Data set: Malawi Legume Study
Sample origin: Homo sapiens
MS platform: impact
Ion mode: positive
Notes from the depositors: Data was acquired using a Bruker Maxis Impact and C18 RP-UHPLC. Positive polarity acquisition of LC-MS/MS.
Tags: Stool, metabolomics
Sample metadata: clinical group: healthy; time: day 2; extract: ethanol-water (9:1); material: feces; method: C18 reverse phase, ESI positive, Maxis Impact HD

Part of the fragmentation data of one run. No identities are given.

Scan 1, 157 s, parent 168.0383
84.959;1.000 97.004;0.060 102.973;0.077 125.084;0.053 126.989;0.070 143.996;0.372
144.964;0.042 149.011;0.044 149.077;0.042 150.068;0.074 152.018;0.040 155.969;0.067
162.009;0.051 165.085;0.065

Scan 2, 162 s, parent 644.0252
199.040;0.500 250.047;0.385 275.928;0.423 297.018;0.500 314.946;0.442 318.866;0.558
324.872;0.481 329.231;0.884 332.025;0.615 388.942;0.423 425.787;0.615 438.391;0.404
468.558;1.000 470.872;0.442 478.355;0.673 478.890;0.404 494.787;0.481 497.497;0.404
515.894;0.558 524.992;0.558 538.485;0.615 550.968;0.538 577.317;0.519 582.042;0.519
584.887;0.692 595.035;0.558 622.019;0.615 641.031;0.654

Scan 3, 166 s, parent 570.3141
166.986;0.711 216.090;0.556 224.959;0.778 225.149;0.778 255.062;0.889 331.922;0.623
339.016;0.511 355.358;0.711 360.926;0.578 371.871;1.000 382.935;0.511 383.027;0.511
389.859;0.511 402.442;0.578 406.213;0.578 416.728;0.867 428.975;0.623 445.876;0.600
448.680;0.533 462.402;0.578 475.198;0.556 478.989;0.778 484.121;0.600 486.013;0.755
510.209;0.667 519.900;0.755 540.892;0.556 568.220;0.578

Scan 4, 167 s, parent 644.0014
169.036;0.469 176.039;0.429 214.128;0.510 216.138;0.592 216.922;0.530 235.041;0.408
246.930;0.429 288.921;0.347 369.169;0.347 369.422;0.347 373.970;0.469 392.912;0.551
396.341;0.796 413.013;0.367 438.278;0.388 456.246;0.367 475.006;0.510 477.797;0.367
481.202;0.388 520.175;0.735 536.024;1.000 541.941;0.469 556.868;0.408 560.587;0.490
564.770;0.408 602.026;0.775 640.994;0.408 642.361;0.612

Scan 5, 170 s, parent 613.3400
87.042;0.071 134.045;0.092 148.102;0.088 165.022;0.075 171.147;0.088 216.125;0.075
262.057;0.092 288.991;0.126 299.096;0.102 333.162;0.068 407.053;0.068 458.507;0.095
461.467;0.078 462.869;0.085 469.123;0.092 479.544;0.095 492.249;0.075 493.153;0.075
494.674;0.092 525.549;0.078 528.823;0.071 530.866;0.068 534.585;0.085 548.185;0.133
570.321;0.078 575.412;0.075 609.753;0.078 613.333;1.000

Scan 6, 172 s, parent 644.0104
191.102;0.079 214.946;0.066 242.756;0.072 264.989;0.082 286.892;0.101 288.877;0.085
304.930;0.085 324.154;0.069 333.854;0.079 352.821;0.082 372.077;0.072 405.028;0.072
462.902;0.088 465.938;0.076 473.430;0.091 487.225;0.126 495.067;0.091 495.875;0.113
551.415;0.076 556.847;0.072 569.085;0.088 585.012;0.069 590.383;0.076 638.971;0.069
640.662;0.076 641.017;0.164 642.004;0.082 644.017;1.000

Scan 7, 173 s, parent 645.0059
140.066;0.500 158.004;0.437 240.906;0.396 276.083;0.583 313.026;0.396 333.904;0.500
337.105;0.604 344.893;0.479 368.984;0.583 369.457;1.000 442.455;0.479 460.343;0.396
460.652;0.604 472.436;0.479 484.947;0.458 494.698;0.417 494.916;0.708 520.818;0.562
539.122;0.583 539.794;0.792 556.940;0.479 560.187;0.500 569.157;0.583 575.260;0.667
575.685;0.521 597.721;0.562 609.322;0.542 622.028;0.667

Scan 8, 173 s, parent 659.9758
101.068;0.052 130.031;0.057 162.923;0.050 192.887;0.073 238.917;0.050 295.116;0.057
320.971;0.059 341.216;0.048 344.968;0.064 345.131;0.061 370.120;0.098 389.091;0.068
409.683;0.086 477.850;0.080 489.876;0.066 511.450;0.068 534.002;0.055 568.469;0.084
580.442;0.089 589.534;0.080 593.926;0.059 622.007;0.086 629.583;0.095 638.887;0.066
641.017;0.066 657.367;1.000 658.287;0.061 658.363;0.180

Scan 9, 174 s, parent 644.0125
171.081;0.072 245.052;0.070 256.052;0.064 258.967;0.059 282.192;0.070 286.083;0.075
290.107;0.084 300.862;0.059 302.885;0.106 310.166;0.072 369.139;0.061 391.986;0.070
416.019;0.059 437.861;0.059 476.363;0.072 506.471;0.061 519.343;0.078 530.208;0.059
530.453;0.061 533.892;0.070 538.348;0.072 577.865;0.092 581.930;0.067 607.216;0.064
616.119;0.109 621.176;0.061 640.989;0.067 644.009;1.000

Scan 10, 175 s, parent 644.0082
81.069;0.063 197.012;0.074 228.983;0.074 268.009;0.058 305.866;0.074 364.900;0.079
376.758;0.103 411.477;0.092 438.841;0.082 440.788;0.103 446.165;0.063 446.981;0.079
450.839;0.100 468.574;0.082 478.144;0.098 479.351;0.058 502.944;0.074 504.343;0.063
514.469;0.063 514.938;0.063 519.828;0.066 532.501;0.084 558.560;0.061 564.552;0.103
585.991;0.066 609.222;0.079 641.008;0.079 644.011;1.000

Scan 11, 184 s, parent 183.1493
84.958;0.153 113.966;0.054 123.085;0.062 131.978;0.104 132.980;0.054 144.981;0.073
153.962;0.073 155.027;0.065 156.138;1.000 157.017;0.083 159.933;0.047 159.969;0.233
160.975;0.049 161.970;0.060 181.109;0.060 183.151;0.619

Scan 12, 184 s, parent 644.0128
136.076;0.120 244.135;0.074 247.075;0.089 279.953;0.074 324.909;0.083 331.275;0.086
337.114;0.083 339.078;0.108 357.107;0.102 365.876;0.074 365.984;0.126 369.234;0.102
385.106;0.074 413.976;0.098 421.347;0.074 436.428;0.089 438.842;0.098 481.993;0.080
509.223;0.098 526.006;0.083 534.004;0.077 552.318;0.092 584.601;0.098 597.949;0.086
599.004;0.160 622.035;0.160 641.614;0.086 644.008;1.000

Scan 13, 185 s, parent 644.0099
204.892;0.075 214.095;0.121 256.978;0.091 259.893;0.096 293.826;0.075 323.095;0.089
380.042;0.080 426.847;0.078 429.132;0.089 452.493;0.110 460.738;0.072 464.097;0.091
474.326;0.075 490.929;0.086 514.427;0.078 525.232;0.080 535.575;0.105 549.715;0.072
583.668;0.080 599.373;0.091 601.013;0.091 601.974;0.107 608.166;0.078 609.708;0.105
622.044;0.099 641.501;0.113 642.017;0.094 644.010;1.000

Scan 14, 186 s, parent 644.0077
212.971;0.067 239.149;0.070 256.105;0.075 312.924;0.085 325.896;0.070 329.122;0.078
330.284;0.080 366.837;0.065 380.362;0.080 413.337;0.090 432.933;0.078 455.873;0.078
502.225;0.093 506.204;0.093 511.994;0.075 512.971;0.065 532.813;0.080 554.964;0.083
556.197;0.070 567.926;0.085 580.528;0.080 586.955;0.067 590.468;0.078 603.033;0.109
607.112;0.067 634.981;0.132 642.325;0.067 644.009;1.000

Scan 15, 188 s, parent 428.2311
188.107;0.046 197.018;0.043 207.057;0.049 210.119;0.077 230.222;0.045 232.112;0.046
237.059;0.046 242.958;0.056 254.148;0.051 271.860;0.043 277.070;0.046 296.216;0.042
312.902;0.049 315.022;0.046 344.882;0.049 355.198;0.036 356.073;0.040 359.937;0.036
369.249;0.058 385.025;0.051 396.482;0.038 398.712;0.038 402.004;0.040 408.892;0.039
425.221;0.091 425.709;0.081 426.220;0.045 428.231;1.000

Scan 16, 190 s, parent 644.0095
86.097;0.066 204.973;0.069 210.947;0.061 244.064;0.069 251.082;0.071 253.059;0.090
287.128;0.061 303.016;0.079 306.975;0.066 319.141;0.079 332.070;0.077 355.214;0.071
379.968;0.063 407.065;0.084 422.914;0.084 428.091;0.071 470.828;0.129 475.407;0.084
476.172;0.071 501.108;0.063 527.666;0.077 557.191;0.063 557.226;0.071 558.374;0.066
559.542;0.074 564.586;0.063 640.985;0.066 644.008;1.000

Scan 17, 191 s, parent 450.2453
89.059;0.065 144.071;0.038 166.092;0.037 167.109;0.033 201.103;0.041 204.979;0.034
207.046;0.039 212.968;0.041 219.127;0.046 232.084;0.053 241.140;0.034 308.021;0.044
312.905;0.038 340.944;0.044 375.984;0.034 377.272;0.056 379.043;0.041 379.099;0.050
403.697;0.044 409.832;0.034 419.484;0.041 432.702;0.057 439.259;0.097 439.855;0.048
440.265;0.053 447.244;0.042 447.745;0.136 450.243;1.000

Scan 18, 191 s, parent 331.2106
149.010;0.058 149.059;0.249 158.944;0.060 168.027;0.050 192.058;0.048 193.017;0.048
206.995;0.079 211.008;0.062 222.944;0.055 226.011;0.070 229.077;0.065 231.054;0.055
232.956;0.053 245.069;0.055 247.119;0.067 251.021;0.084 263.059;0.053 265.025;0.091
267.013;0.077 268.913;0.060 269.936;0.084 293.058;0.072 293.207;0.060 293.909;0.053
326.941;0.050 327.986;0.067 329.190;0.050 331.211;1.000

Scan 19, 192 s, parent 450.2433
91.063;0.067 117.051;0.079 132.097;0.081 166.086;0.076 172.913;0.079 186.871;0.062
229.011;0.084 229.121;0.074 231.040;0.086 233.009;0.062 263.945;0.129 277.014;0.079
280.146;0.074 285.996;0.069 317.054;0.091 324.081;0.074 355.925;0.072 391.038;0.074
391.075;0.074 403.268;0.079 406.461;0.084 408.503;0.091 430.526;0.084 439.253;0.067
447.239;0.105 447.765;0.072 448.236;0.100 450.246;1.000

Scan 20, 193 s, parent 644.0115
102.053;0.075 162.092;0.070 266.902;0.089 307.066;0.078 332.927;0.078 337.065;0.102
337.103;0.078 343.227;0.080 393.368;0.105 424.188;0.072 441.325;0.089 462.962;0.105
474.403;0.080 481.997;0.078 505.542;0.115 516.470;0.072 529.143;0.075 541.543;0.078
564.474;0.091 567.900;0.075 581.576;0.078 604.624;0.075 626.097;0.110 627.084;0.072
633.055;0.080 638.849;0.083 641.009;0.072 644.012;1.000

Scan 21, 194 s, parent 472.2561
104.125;0.074 133.088;0.130 136.020;0.060 161.019;0.065 188.101;0.084 240.967;0.058
246.906;0.060 250.865;0.058 278.030;0.063 293.052;0.074 297.874;0.063 327.191;0.074
337.206;0.079 338.092;0.079 348.058;0.079 348.878;0.070 362.014;0.070 386.137;0.116
405.098;0.060 407.065;0.070 407.682;0.063 420.954;0.056 434.256;0.056 450.947;0.091
458.059;0.098 469.194;0.067 469.234;0.086 472.256;1.000

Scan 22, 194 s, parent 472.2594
99.982;0.048 107.066;0.052 122.029;0.052 144.072;0.052 147.115;0.048 167.088;0.063
169.085;0.061 210.115;0.109 211.092;0.053 221.039;0.052 241.938;0.070 277.155;0.048
306.964;0.050 348.914;0.057 399.489;0.059 404.890;0.059 422.764;0.052 433.147;0.053
437.984;0.061 447.485;0.052 451.985;0.072 453.063;0.055 453.202;0.138 461.227;0.057
461.765;0.052 469.249;0.175 469.493;0.109 472.259;1.000

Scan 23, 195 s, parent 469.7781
89.059;1.000 99.991;0.439 133.082;0.253 177.114;0.297 180.953;0.341 180.992;0.264
188.100;0.505 189.044;0.275 204.941;0.286 243.010;0.264 245.036;0.253 254.138;0.330
267.916;0.363 303.041;0.319 308.921;0.253 328.869;0.308 341.250;0.341 353.947;0.297
360.434;0.341 369.074;0.264 374.851;0.286 399.395;0.253 404.034;0.264 426.019;0.341
442.964;0.286 445.228;0.264 448.261;0.439 461.777;0.461

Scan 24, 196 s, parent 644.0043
85.099;0.069 153.103;0.073 215.134;0.069 225.116;0.069 257.963;0.083 259.003;0.086
346.836;0.069 396.882;0.083 406.123;0.076 427.240;0.111 433.045;0.100 457.257;0.093
464.177;0.093 465.106;0.104 468.884;0.111 492.750;0.073 500.756;0.076 513.960;0.107
548.943;0.121 558.012;0.073 574.585;0.076 579.963;0.086 588.261;0.107 601.220;0.080
606.541;0.086 607.229;0.069 641.010;0.069 644.013;1.000

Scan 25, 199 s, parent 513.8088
81.035;0.275 89.063;0.736 130.088;0.275 133.084;0.989 134.088;0.297 159.113;0.308
166.089;1.000 188.108;0.527 210.111;0.451 221.138;0.495 247.171;0.330 254.147;0.703
256.979;0.275 286.965;0.341 310.204;0.407 344.055;0.308 352.964;0.330 355.187;0.286
397.245;0.297 413.067;0.286 421.884;0.484 428.978;0.396 469.242;0.319 483.273;0.297
505.298;0.473 505.803;0.330 506.287;0.286 508.947;0.374

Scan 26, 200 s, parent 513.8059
84.041;0.500 86.093;0.630 99.988;0.630 117.994;0.587 196.087;0.652 204.928;0.630
210.115;0.522 237.105;0.565 241.130;0.543 242.871;0.478 249.035;0.500 273.932;0.826
278.889;0.543 282.084;0.674 282.981;0.522 310.967;0.478 318.189;0.587 355.117;0.500
382.468;0.609 385.046;0.543 395.133;0.782 396.056;0.522 404.348;0.587 406.364;0.956
412.939;0.609 432.503;0.565 491.259;0.565 505.290;1.000

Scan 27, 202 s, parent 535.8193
89.061;0.982 133.087;0.537 166.087;0.630 190.009;0.555 231.970;0.537 232.132;0.667
251.067;0.445 252.953;0.648 320.855;0.519 325.156;0.500 358.988;0.593 370.164;0.463
377.227;0.667 407.659;0.519 417.256;0.537 419.070;0.482 421.003;0.463 435.000;0.519
454.091;0.648 458.022;0.482 495.968;0.741 500.878;0.500 508.890;0.593 527.293;1.000
527.784;0.537 528.825;0.685 531.558;0.685 534.296;0.685

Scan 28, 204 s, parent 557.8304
89.060;0.671 162.030;0.390 166.086;0.341 169.022;0.415 175.092;0.390 177.114;0.329
232.090;0.317 232.115;0.378 246.068;0.512 276.159;0.512 285.057;0.329 339.858;0.329
344.288;0.378 388.999;0.463 392.425;0.341 412.014;0.415 462.360;0.366 479.487;0.390
481.275;0.463 494.259;0.366 503.531;0.366 527.751;0.354 546.859;0.439 547.328;0.329
549.315;1.000 549.852;0.439 550.973;0.366 555.066;0.341

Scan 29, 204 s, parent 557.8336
89.059;0.895 116.971;0.284 136.996;0.295 144.078;0.337 166.091;0.305 170.945;0.326
206.934;0.379 222.140;0.326 232.131;0.610 251.134;0.295 254.143;0.305 309.190;0.305
335.049;0.284 353.198;0.337 377.022;0.326 409.497;0.295 415.902;0.347 431.446;0.389
453.910;0.284 456.024;0.305 472.958;0.284 491.027;0.284 513.272;0.274 519.232;0.305
549.330;1.000 550.325;0.495 556.118;0.284 557.840;0.547

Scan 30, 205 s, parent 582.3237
133.086;0.085 161.065;0.041 208.134;0.036 210.112;0.035 232.106;0.035 254.145;0.050
292.887;0.036 321.202;0.053 399.134;0.040 408.908;0.036 421.985;0.036 435.014;0.037
446.860;0.037 456.819;0.042 490.421;0.048 495.329;0.037 498.900;0.053 498.975;0.038
509.124;0.038 527.422;0.041 543.524;0.036 544.260;0.041 571.344;0.072 573.845;0.035
578.615;0.048 579.850;0.114 580.353;0.055 582.323;1.000

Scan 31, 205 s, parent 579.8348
91.061;0.375 144.073;1.000 150.903;0.488 155.010;0.350 173.079;0.312 177.009;0.312
177.110;0.550 196.089;0.375 210.885;0.312 227.119;0.337 232.134;0.663 236.112;0.312
320.685;0.400 327.834;0.400 367.020;0.337 382.420;0.325 396.936;0.325 427.261;0.337
440.212;0.363 448.823;0.325 465.081;0.400 474.041;0.438 560.826;0.375 561.276;0.337
565.537;0.400 571.346;0.350 571.834;0.450 579.830;0.462

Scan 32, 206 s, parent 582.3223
89.056;0.022 118.079;0.034 134.091;0.026 177.116;0.028 210.120;0.032 232.132;0.043
263.130;0.019 320.847;0.019 345.389;0.018 350.022;0.025 370.349;0.022 381.136;0.018
387.015;0.019 421.146;0.020 435.934;0.026 484.445;0.018 525.997;0.025 531.182;0.022
539.007;0.019 543.301;0.018 566.551;0.024 571.341;0.039 571.825;0.027 579.300;0.058
579.842;0.093 580.306;0.029 580.353;0.053 582.324;1.000

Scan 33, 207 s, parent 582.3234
89.057;0.149 113.060;0.057 124.079;0.051 125.083;0.064 133.086;0.263 177.113;0.096
214.945;0.064 216.909;0.050 221.141;0.145 251.942;0.053 254.093;0.051 263.996;0.051
275.154;0.050 316.991;0.053 346.882;0.051 372.947;0.062 476.912;0.125 481.582;0.107
493.596;0.051 502.106;0.053 537.853;0.059 541.267;0.055 544.242;0.055 579.318;0.132
579.825;0.079 580.345;0.086 580.771;0.075 582.329;1.000

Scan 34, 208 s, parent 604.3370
131.069;0.019 133.084;0.068 158.997;0.015 166.093;0.024 188.110;0.025 210.119;0.015
226.052;0.015 228.923;0.014 231.993;0.015 276.151;0.047 277.781;0.015 320.682;0.013
338.110;0.015 346.356;0.014 374.987;0.016 407.716;0.014 441.984;0.014 477.950;0.014
492.190;0.013 496.782;0.014 529.908;0.014 593.332;0.025 593.843;0.047 594.343;0.045
601.332;0.086 601.861;0.057 602.361;0.026 604.337;1.000

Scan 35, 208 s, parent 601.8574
89.057;0.280 107.069;0.172 124.079;0.217 133.084;0.408 166.093;0.178 177.112;0.401
230.153;0.217 232.974;0.159 243.120;0.185 254.145;0.191 268.122;0.223 276.156;0.210
320.184;0.229 337.221;0.166 373.185;0.191 378.251;0.166 392.007;0.172 394.978;0.185
441.276;0.159 458.778;0.198 460.067;0.185 471.905;0.204 519.596;0.229 529.642;0.198
542.047;0.210 590.346;0.191 593.337;0.630 601.851;1.000

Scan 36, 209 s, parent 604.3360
86.913;0.066 89.059;0.151 117.091;0.067 133.084;0.107 204.135;0.053 254.141;0.042
276.162;0.072 295.987;0.045 298.165;0.073 362.096;0.050 437.008;0.050 442.876;0.051
446.262;0.060 468.108;0.048 475.856;0.044 476.968;0.041 501.979;0.045 513.498;0.051
542.081;0.041 552.041;0.066 556.984;0.042 585.979;0.047 593.344;0.057 593.850;0.048
601.321;0.051 601.852;0.110 602.349;0.051 604.337;1.000

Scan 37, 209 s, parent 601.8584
89.059;0.743 102.057;0.292 124.083;0.265 133.084;0.487 144.077;0.265 151.010;0.292
155.100;0.442 166.093;0.425 173.019;0.310 177.116;0.655 229.923;0.283 254.145;0.620
276.156;0.248 284.137;0.319 284.944;0.239 351.893;0.265 372.874;0.248 410.178;0.274
442.783;0.265 449.050;0.257 464.826;0.248 491.163;0.319 497.992;0.274 498.074;0.283
582.190;0.319 593.355;0.637 593.866;0.469 601.862;1.000

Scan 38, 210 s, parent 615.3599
89.058;0.176 102.067;0.147 133.084;1.000 151.043;0.085 166.089;0.299 177.108;0.371
188.109;0.296 210.124;0.184 221.146;0.093 228.913;0.085 232.129;0.320 239.144;0.093
243.127;0.075 243.152;0.155 245.934;0.211 254.143;0.296 263.159;0.091 276.158;0.091
283.177;0.101 288.931;0.107 298.171;0.101 317.702;0.099 320.184;0.123 327.203;0.077
357.790;0.093 461.246;0.099 613.624;0.077 615.364;0.085

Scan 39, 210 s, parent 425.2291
80.017;0.088 152.990;0.191 162.921;0.080 183.072;0.074 193.106;0.069 207.052;0.093
215.053;0.090 235.794;0.074 250.914;0.098 253.916;0.069 277.094;0.096 279.144;0.074
282.947;0.085 296.058;0.066 304.764;0.069 314.149;0.074 316.953;0.085 331.209;0.082
363.662;0.069 373.195;0.069 390.655;0.088 401.453;0.069 403.027;0.088 403.860;0.082
410.194;0.082 416.499;0.109 423.226;0.817 425.232;1.000

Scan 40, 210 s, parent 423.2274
82.074;0.088 89.057;0.080 128.106;0.070 166.088;0.065 173.065;0.075 190.067;0.085
205.064;0.083 206.764;0.095 219.015;0.065 229.076;0.065 239.124;0.123 246.076;0.075
251.140;0.105 262.120;0.108 278.097;0.065 288.266;0.083 309.169;0.078 340.988;0.083
355.218;0.075 356.868;0.073 357.213;0.075 376.381;0.083 402.179;0.070 402.921;0.073
417.900;0.065 421.224;0.065 423.230;1.000

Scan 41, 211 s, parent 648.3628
86.097;0.017 89.058;0.030 133.085;0.066 144.069;0.020 188.101;0.024 232.129;0.017
258.108;0.017 263.129;0.016 276.153;0.017 302.860;0.018 337.097;0.033 338.111;0.019
403.937;0.018 504.340;0.019 528.566;0.016 546.593;0.017 596.885;0.018 606.990;0.019
637.376;0.040 637.869;0.044 645.023;0.018 645.366;0.059 645.603;0.030 645.881;0.244
646.032;0.024 646.344;0.024 646.394;0.089 648.365;1.000

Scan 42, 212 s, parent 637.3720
89.059;1.000 122.066;0.107 133.084;0.314 135.092;0.095 144.077;0.175 161.113;0.101
166.093;0.311 177.111;0.296 188.109;0.198 199.125;0.095 210.114;0.257 221.140;0.204
229.155;0.115 232.127;0.355 254.142;0.299 276.158;0.136 287.159;0.095 342.701;0.101
349.224;0.115 384.877;0.112 395.223;0.124 435.159;0.107 447.794;0.124 467.536;0.098
509.702;0.109 524.273;0.104 538.965;0.098 637.374;0.278

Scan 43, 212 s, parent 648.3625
89.058;0.080 131.072;0.029 133.084;0.049 144.076;0.043 177.107;0.044 210.113;0.035
221.135;0.023 232.135;0.031 254.152;0.021 320.178;0.028 337.102;0.064 346.014;0.020
371.786;0.021 549.252;0.021 565.394;0.023 569.367;0.018 572.853;0.020 579.029;0.019
583.009;0.019 615.869;0.031 637.369;0.062 637.479;0.021 637.888;0.029 645.350;0.091
645.882;0.193 646.386;0.080 646.859;0.020 648.363;1.000

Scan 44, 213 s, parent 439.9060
89.057;0.067 136.062;0.060 144.076;0.102 145.021;0.049 163.022;0.051 166.095;0.074
187.962;0.055 188.103;0.120 207.052;0.076 233.075;0.081 235.895;0.065 236.120;0.078
277.109;0.101 280.943;0.051 312.801;0.062 324.963;0.081 339.053;0.088 339.708;0.055
340.867;0.056 345.992;0.063 376.440;0.063 409.005;0.056 423.232;0.104 426.656;0.092
432.723;0.071 437.902;0.367 438.243;0.095 439.905;1.000

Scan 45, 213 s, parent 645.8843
89.059;0.361 117.085;0.098 133.085;1.000 144.079;0.098 155.098;0.133 199.105;0.101
199.130;0.104 220.126;0.101 221.139;0.108 243.151;0.149 263.150;0.101 265.166;0.212
294.946;0.114 322.992;0.108 339.220;0.108 401.359;0.168 402.945;0.108 429.049;0.117
508.302;0.104 584.914;0.104 588.522;0.111 601.259;0.108 637.369;0.155 637.864;0.228
638.365;0.111 643.928;0.127 644.007;0.946 645.880;0.598

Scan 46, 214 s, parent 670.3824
89.058;0.072 129.075;0.017 133.089;0.024 144.080;0.016 221.133;0.017 232.127;0.017
254.149;0.016 265.157;0.035 272.918;0.015 328.182;0.017 459.509;0.016 464.993;0.018
551.780;0.017 585.091;0.017 586.844;0.018 592.635;0.016 597.751;0.016 622.034;0.034
638.275;0.025 645.277;0.016 659.387;0.054 659.818;0.024 659.908;0.039 660.388;0.038
667.374;0.084 667.901;0.151 668.412;0.125 670.383;1.000

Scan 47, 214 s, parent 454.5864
80.055;0.079 89.062;0.187 110.077;0.070 120.047;0.075 120.080;0.072 133.064;0.072
133.085;0.119 165.922;0.079 166.096;0.275 168.866;0.096 188.104;0.135 207.058;0.075
210.122;0.070 218.098;0.138 221.980;0.077 222.144;0.075 233.085;0.098 236.126;0.077
254.141;0.221 257.105;0.077 258.136;0.070 271.903;0.075 350.880;0.093 360.258;0.079
412.199;0.098 424.734;0.077 452.875;0.089 452.916;1.000

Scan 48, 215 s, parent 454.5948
80.054;0.332 89.059;0.834 102.069;0.405 124.081;0.227 133.087;0.575 143.072;0.142
144.079;0.283 146.099;0.186 166.092;0.959 175.093;0.186 177.113;0.680 179.127;0.117
188.103;1.000 189.113;0.121 199.104;0.130 199.129;0.211 221.133;0.328 255.151;0.138
312.906;0.125 328.829;0.150 349.180;0.239 357.121;0.134 409.211;0.158 419.225;0.130
437.246;0.138 443.242;0.150 452.915;0.692 453.017;0.130

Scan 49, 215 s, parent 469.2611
89.058;0.062 116.920;0.041 124.083;0.037 133.087;0.044 138.034;0.039 163.033;0.056
188.101;0.065 194.152;0.046 197.074;0.046 210.117;0.052 218.103;0.039 221.122;0.041
227.123;0.038 235.782;0.076 241.094;0.038 251.082;0.047 277.098;0.096 287.974;0.036
314.155;0.036 353.198;0.039 363.007;0.036 369.009;0.038 375.717;0.040 409.180;0.040
440.691;0.057 449.531;0.050 467.257;0.475 469.260;1.000

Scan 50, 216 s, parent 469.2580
89.059;0.100 133.086;0.065 144.075;0.060 163.027;0.024 166.068;0.021 183.077;0.028
188.102;0.072 189.046;0.021 196.092;0.020 202.969;0.023 210.121;0.038 217.015;0.023
232.128;0.055 235.805;0.051 251.078;0.046 280.150;0.021 283.175;0.021 322.128;0.028
323.832;0.020 361.925;0.036 362.190;0.025 391.982;0.025 411.884;0.021 416.079;0.021
449.234;0.025 460.222;0.021 467.252;0.334 469.257;1.000

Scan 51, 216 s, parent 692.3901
89.063;0.042 133.086;0.036 166.092;0.043 186.952;0.028 199.130;0.029 203.072;0.028
221.144;0.028 227.174;0.027 260.976;0.025 350.968;0.025 379.963;0.027 380.893;0.028
386.227;0.037 395.226;0.027 431.180;0.026 470.407;0.028 652.790;0.035 659.876;0.033
681.416;0.050 681.899;0.041 682.863;0.032 689.103;0.038 689.380;0.058 689.444;0.028
689.908;0.253 690.421;0.126 690.788;0.028 692.387;1.000
